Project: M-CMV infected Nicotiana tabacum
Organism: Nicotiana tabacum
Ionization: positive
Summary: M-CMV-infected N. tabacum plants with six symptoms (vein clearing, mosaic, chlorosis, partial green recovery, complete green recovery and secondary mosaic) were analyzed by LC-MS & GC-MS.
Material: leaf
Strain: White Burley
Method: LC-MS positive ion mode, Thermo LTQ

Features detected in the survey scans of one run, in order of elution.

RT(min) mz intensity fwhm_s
1.99 848.6 1.3e4 1
2.00 206.0 4.9e4 7
2.00 339.2 2.0e4 2
2.00 228.0 1.6e4 4
2.01 153.9 4.1e4 2
2.01 105.2 2.9e4 5
2.01 242.2 2.5e4 3
2.01 256.0 2.2e4 3
2.01 237.1 1.8e4 9
2.01 399.3 1.6e4 3
2.01 253.2 1.5e4 2
2.02 385.2 1.8e4 3
2.02 257.1 1.7e4 3
2.03 182.1 5.3e4 4
2.03 309.1 2.9e4 2
2.03 353.3 2.7e4 2
2.03 82.3 1.3e4 6
2.04 217.1 2.4e4 3
2.04 347.3 2.2e4 2
2.04 226.1 2.0e4 3
2.04 260.1 1.4e4 8
2.04 115.1 1.8e4 5
2.04 294.9 1.3e4 4
2.05 222.2 3.7e4 2
2.05 468.3 2.6e4 3
2.05 239.1 1.6e4 3
2.06 287.0 2.4e4 5
2.06 484.5 2.2e4 2
2.07 449.3 3.3e4 2
2.07 335.1 1.8e4 2
2.07 86.1 1.5e4 15
2.07 268.2 1.4e4 3
2.07 158.1 3.1e4 4
2.07 189.2 2.0e4 3
2.07 121.1 1.4e4 12
2.07 248.1 1.3e4 4
2.09 175.1 3.2e4 2
2.09 218.2 2.6e4 2
2.09 664.4 1.7e4 3
2.09 140.1 4.3e4 2
